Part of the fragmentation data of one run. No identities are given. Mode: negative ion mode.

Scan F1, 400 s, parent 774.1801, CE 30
# mz	abundance [%]
89.0247	2.6
116.9291	2.2
119.0350	1.8
152.9965	4.0
171.0081	2.5
178.8847	2.9
182.0098	1.3
196.8948	6.3
202.0508	1.5
253.2180	4.0
267.2323	2.4
281.2491	100.0
282.2527	18.9
283.2640	4.0
284.2667	2.8
417.2389	2.1
487.0981	1.7
488.1043	1.9
509.2862	6.5
511.1666	4.3
528.1176	1.6
547.4952	2.4
565.5014	2.1
642.0037	2.4

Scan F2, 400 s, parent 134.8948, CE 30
# mz	abundance [%]
134.8684	2.5
134.8950	100.0
134.9160	0.6
134.9222	0.6
134.9396	0.6

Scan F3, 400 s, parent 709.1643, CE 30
# mz	abundance [%]
114.1312	28.3
252.9826	25.1
274.8800	42.2
275.8865	32.0
383.0717	42.1
388.9675	94.3
389.9719	42.5
390.9682	42.7
403.0786	37.0
423.0810	46.2
443.0896	100.0
463.0948	50.5
483.1010	48.8
523.1186	76.3
541.2541	79.9
583.2992	60.8
625.1920	33.7
651.3446	33.6

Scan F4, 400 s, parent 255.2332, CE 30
# mz	abundance [%]
51.9125	2.3
255.2332	100.0

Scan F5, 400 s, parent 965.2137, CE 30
# mz	abundance [%]
116.9291	9.6
459.0621	10.3
479.0662	14.4
499.0748	25.7
500.0824	5.7
519.0804	33.1
539.0875	39.5
540.0931	6.3
559.0941	59.9
560.0964	9.9
579.1019	73.3
580.1091	10.2
599.1077	95.1
600.1141	11.9
619.1136	100.0
620.1198	14.1
639.1199	100.0
640.1284	11.5
659.1262	94.6
660.1304	12.1
679.1334	71.4
680.1415	10.4
699.1395	58.0
700.1436	8.2
719.1469	47.0
739.1528	36.1
740.1554	6.5
759.1591	17.1

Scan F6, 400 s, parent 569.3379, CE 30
# mz	abundance [%]
391.2347	100.0
392.2379	11.2
505.3206	3.6
523.3321	4.4

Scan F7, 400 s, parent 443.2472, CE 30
# mz	abundance [%]
56.9310	1.3
73.9451	1.6
74.0450	1.2
97.8664	1.2
166.0262	1.3
167.0365	1.7
174.1909	1.3
182.0595	3.8
219.0677	2.3
233.0833	1.3
287.1301	2.6
359.1090	1.2
359.1543	100.0
360.1548	10.3
411.2189	2.2
427.2174	50.8
427.2927	1.9
428.2192	13.0
443.2488	2.6

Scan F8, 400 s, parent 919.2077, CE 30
# mz	abundance [%]
116.9290	100.0
277.8478	28.8
513.1005	27.1
553.1008	44.4
573.1053	56.7
593.1148	37.6
633.1309	55.2
741.6061	39.6

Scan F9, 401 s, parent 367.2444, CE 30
# mz	abundance [%]
299.2607	24.7
309.1026	10.3
349.1692	100.0

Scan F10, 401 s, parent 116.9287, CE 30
# mz	abundance [%]
99.9261	1.8
116.9288	100.0

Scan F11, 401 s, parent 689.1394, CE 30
# mz	abundance [%]
78.9593	2.5
241.2184	9.1
253.2183	10.3
255.2338	7.4
267.2312	2.8
269.2506	2.9
312.1884	2.0
388.9038	4.9
388.9677	100.0
389.9683	12.0
393.3143	2.9
503.0530	27.2
504.0554	4.2
521.0688	4.9
533.5448	2.4
593.1686	2.3
640.2097	2.2

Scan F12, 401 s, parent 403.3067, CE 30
# mz	abundance [%]
62.4305	28.6
79.2153	32.3
108.0250	28.2
115.3575	28.1
141.2858	29.2
261.6780	31.7
269.0349	34.8
271.0339	100.0

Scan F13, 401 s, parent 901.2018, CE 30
# mz	abundance [%]
96.9602	10.9
100.0832	8.8
112.9856	14.3
114.9343	29.5
116.9287	55.4
255.2316	10.1
415.0589	11.2
435.0616	12.2
455.0688	23.4
475.0754	38.1
495.0820	44.6
511.1726	13.2
515.0891	53.1
535.0942	75.3
555.1024	98.5
575.1082	94.5
595.1162	100.0
596.1157	10.7
615.1201	84.3
625.2576	8.5
635.1281	56.9
636.1288	8.5
655.1335	56.2
656.1348	9.9
675.1412	68.4
695.1492	35.6
750.4603	13.2
842.5392	20.5

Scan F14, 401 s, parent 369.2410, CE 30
# mz	abundance [%]
168.9896	44.0
323.1527	45.9
323.3341	100.0

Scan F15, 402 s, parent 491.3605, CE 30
# mz	abundance [%]
175.1161	1.3
331.2678	2.2
433.2639	100.0
434.2657	10.7
445.3543	1.6

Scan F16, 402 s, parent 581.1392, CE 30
# mz	abundance [%]
203.9215	45.8
210.0913	47.8
294.2900	62.0
535.1356	100.0

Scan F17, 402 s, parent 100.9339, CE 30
# mz	abundance [%]
55.9145	1.1
73.0296	2.5
100.9339	100.0

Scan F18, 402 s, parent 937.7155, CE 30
# mz	abundance [%]
100.9341	100.0
115.8621	31.8
116.9290	73.1
279.2335	61.7
541.2031	36.6
571.1224	36.0
580.5476	35.7
627.2621	35.2
749.4667	40.6

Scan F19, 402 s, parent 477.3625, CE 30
# mz	abundance [%]
53.0349	0.8
53.0414	4.2
96.9602	6.0
133.8229	0.7
134.0275	0.7
143.8236	0.6
245.0771	0.7
398.7307	0.6
422.3279	0.7
477.3669	100.0

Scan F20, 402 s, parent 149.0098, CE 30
# mz	abundance [%]
41.9985	3.2
53.0638	1.1
70.9880	1.2
74.9909	1.3
95.9178	1.0
106.0048	2.7
149.0100	100.0

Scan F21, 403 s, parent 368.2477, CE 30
# mz	abundance [%]
59.0882	62.1
85.9086	68.9
108.9365	62.1
168.9902	100.0
350.1729	66.1

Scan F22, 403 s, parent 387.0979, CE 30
# mz	abundance [%]
113.0968	16.0
116.9291	31.1
149.0102	54.6
165.0418	100.0
354.8943	17.1

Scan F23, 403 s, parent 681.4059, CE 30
# mz	abundance [%]
185.1626	0.6
241.0035	0.8
269.2116	0.6
318.8666	0.6
337.3519	1.0
383.3572	2.7
426.3965	2.3
681.4052	100.0

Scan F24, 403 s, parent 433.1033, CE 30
# mz	abundance [%]
91.0224	100.0
266.0464	67.8

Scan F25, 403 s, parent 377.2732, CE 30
# mz	abundance [%]
76.8239	81.2
128.1229	79.4
146.6857	79.0
148.4441	88.9
249.5419	100.0

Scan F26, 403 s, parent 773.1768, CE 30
# mz	abundance [%]
89.0246	3.7
101.0244	4.4
113.0249	2.0
116.9287	4.1
119.0354	2.8
152.9967	3.6
168.0432	3.3
171.0061	1.6
178.8853	2.5
196.8955	4.1
281.2490	100.0
282.2526	4.9
283.2644	12.6
284.2689	2.7
309.2811	4.0
427.0726	1.8
447.0847	2.4
467.0886	1.6
487.0956	2.6
508.2820	1.8
509.2903	2.2
527.1085	1.7
546.4918	6.4
547.4984	2.3
564.5035	3.4
565.5086	1.8
567.1179	2.1
640.9948	5.2

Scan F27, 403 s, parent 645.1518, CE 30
# mz	abundance [%]
96.9606	3.5
116.9288	2.9
152.9958	5.5
241.2193	2.5
255.2336	12.0
319.0581	2.2
339.0645	3.3
359.0691	5.0
379.0756	4.9
391.2371	3.7
399.0828	9.7
419.0905	6.1
439.1000	2.9
459.1064	3.6
465.2777	1.9
466.2782	2.9
479.1091	4.7
508.3265	2.3
511.1703	11.7
512.1708	32.5
512.2597	2.1
513.1683	20.9
569.4321	3.0
626.2617	3.4
627.2575	2.4
627.3873	2.2
627.5222	100.0
628.5259	2.2

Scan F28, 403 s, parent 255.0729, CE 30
# mz	abundance [%]
50.8500	73.7
185.3804	100.0
247.5791	75.5

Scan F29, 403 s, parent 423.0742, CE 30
# mz	abundance [%]
69.2354	83.2
130.6980	94.5
202.3021	83.7
408.1983	100.0

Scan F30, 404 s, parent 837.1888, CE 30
# mz	abundance [%]
116.9288	53.1
152.9962	33.1
168.0436	28.6
241.0127	51.7
255.2334	33.3
269.2483	41.9
281.2485	36.8
282.2525	30.1
283.2643	81.3
284.2677	40.1
411.0631	23.7
431.0666	31.3
451.0748	45.3
471.0829	56.8
491.0880	77.9
511.0958	86.1
531.1017	100.0
551.1088	85.6
571.1135	70.2
591.1206	34.6
611.1281	75.9
631.1343	75.5
722.2489	32.0
723.2452	26.6
785.6562	33.9
786.6607	79.9
787.6599	25.9
819.3162	23.0

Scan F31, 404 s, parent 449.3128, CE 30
# mz	abundance [%]
209.1770	67.7
269.0356	99.7
271.0319	100.0
293.8059	67.7
415.3066	74.4

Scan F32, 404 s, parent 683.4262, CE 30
# mz	abundance [%]
255.2344	4.4
267.2337	4.9
284.2600	2.3
337.3485	6.4
382.3711	5.1
383.3524	12.4
384.3597	4.4
426.3975	9.8
427.3991	3.2
438.3962	6.2
505.3214	100.0
506.3253	17.5
637.4247	2.3
664.6328	1.8

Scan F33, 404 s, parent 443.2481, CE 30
# mz	abundance [%]
64.9592	2.6
77.9359	2.5
86.8657	2.5
102.0567	4.7
111.9120	2.6
287.0682	2.7
359.1542	100.0
359.2095	4.8
360.1569	11.3
427.2174	50.4
428.2215	10.4

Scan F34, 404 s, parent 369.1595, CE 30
# mz	abundance [%]
156.8566	18.6
168.9900	42.3
209.0671	39.6
265.9579	17.4
323.1537	46.1
323.3341	100.0

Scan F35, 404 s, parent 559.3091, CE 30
# mz	abundance [%]
201.7978	21.8
342.3145	26.2
352.0372	21.4
391.2322	100.0

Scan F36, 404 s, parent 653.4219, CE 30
# mz	abundance [%]
75.0814	1.4
85.0701	1.2
93.0350	3.0
98.1219	1.6
115.1211	1.4
309.3175	1.7
351.0114	1.3
355.3229	3.2
388.8736	1.8
388.9028	2.5
388.9680	79.4
389.9689	14.8
398.3640	3.1
399.3669	1.5
410.3680	2.2
479.4253	6.5
503.0541	22.9
504.0551	5.9
533.4108	1.9
572.4492	2.5
573.3789	2.2
573.4648	100.0
573.5817	2.4
574.4705	15.8
613.6490	1.3
653.4227	34.4

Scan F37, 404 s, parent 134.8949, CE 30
# mz	abundance [%]
134.0478	0.7
134.8683	2.7
134.8950	100.0
134.9160	0.6
134.9221	0.6
134.9399	0.6

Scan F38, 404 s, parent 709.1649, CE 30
# mz	abundance [%]
152.9964	57.4
274.8825	60.1
388.9694	53.3
390.9658	46.1
403.0807	35.8
423.0818	30.9
443.0859	39.1
463.0978	54.1
466.4597	24.9
503.1094	32.9
523.1160	54.0
541.2523	100.0
583.3022	97.5
651.3466	85.4

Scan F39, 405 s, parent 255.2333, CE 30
# mz	abundance [%]
97.0143	2.2
255.2335	100.0

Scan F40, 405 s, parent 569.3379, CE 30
# mz	abundance [%]
391.2347	100.0
392.2371	11.5
505.3212	3.1
523.3328	4.8

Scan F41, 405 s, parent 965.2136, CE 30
# mz	abundance [%]
110.8537	13.7
116.9286	22.7
279.2326	21.4
282.8181	14.6
423.2002	14.6
519.0843	41.5
539.0880	38.6
559.0998	37.2
579.1052	66.8
599.1096	87.6
619.1146	90.9
620.1195	16.3
639.1231	100.0
659.1318	76.2
679.1378	45.9
699.1407	52.6
719.1479	54.8
739.1522	50.3

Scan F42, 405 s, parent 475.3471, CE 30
# mz	abundance [%]
96.9602	3.3
148.0273	1.6
149.0614	1.8
341.0753	2.0
343.0693	2.4
432.1920	2.2
475.3467	100.0

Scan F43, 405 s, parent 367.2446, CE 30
# mz	abundance [%]
232.8447	100.0
241.0777	95.3

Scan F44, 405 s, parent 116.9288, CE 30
# mz	abundance [%]
99.9261	2.0
116.9288	100.0

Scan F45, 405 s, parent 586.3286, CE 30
# mz	abundance [%]
61.9885	100.0
159.0854	7.1
255.2337	10.9
419.0528	31.7
461.0993	16.3
541.2549	14.8

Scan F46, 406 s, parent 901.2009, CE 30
# mz	abundance [%]
96.9603	18.6
100.0835	16.8
112.9855	11.9
114.9343	51.4
116.9289	100.0
192.9120	11.7
241.2169	18.8
255.2343	28.8
258.1031	13.1
279.2373	13.2
475.0744	23.9
515.0876	48.0
529.3911	17.8
535.0944	34.3
555.1017	53.0
575.1077	48.3
595.1154	53.4
615.1242	40.4
635.1252	29.9
655.1301	33.6
675.1407	33.7
695.1400	16.4
748.4565	14.4
750.4484	45.6
842.5363	26.9

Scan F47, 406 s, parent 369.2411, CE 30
# mz	abundance [%]
64.9114	17.8
66.0655	20.5
168.9902	45.1
209.0661	22.8
304.8784	21.1
307.6694	21.3
323.1554	51.5
323.3346	100.0

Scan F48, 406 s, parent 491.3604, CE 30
# mz	abundance [%]
61.0596	1.2
90.0837	1.1
96.9604	4.2
328.8262	1.1
331.2719	2.2
433.2641	100.0
434.2655	10.7

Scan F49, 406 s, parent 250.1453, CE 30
# mz	abundance [%]
250.1453	100.0

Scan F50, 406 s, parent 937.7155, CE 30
# mz	abundance [%]
116.9289	100.0
151.0559	28.5
208.2435	28.3
279.2329	79.7
281.2515	33.0
303.2293	30.5
479.1414	31.8
526.1858	36.0
540.2033	56.7
541.2095	92.7
612.2248	31.2

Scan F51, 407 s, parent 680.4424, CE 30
# mz	abundance [%]
241.2172	3.0
253.2187	1.3
265.2147	0.9
311.2577	1.2
337.3495	2.4
367.2981	2.0
368.3040	0.9
383.3525	5.5
408.3868	0.9
424.3772	1.1
426.3972	2.5
438.3964	2.5
680.4428	100.0

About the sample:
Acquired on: Thermo Orbitrap Exploris 120
Study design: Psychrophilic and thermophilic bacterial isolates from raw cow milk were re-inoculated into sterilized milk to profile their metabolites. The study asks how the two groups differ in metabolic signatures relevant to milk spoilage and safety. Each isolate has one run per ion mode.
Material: sterilized milk culture
Method: negative ion mode
Strain: isolate B61
Treatment: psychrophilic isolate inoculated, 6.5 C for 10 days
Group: psychrophile
Dataset: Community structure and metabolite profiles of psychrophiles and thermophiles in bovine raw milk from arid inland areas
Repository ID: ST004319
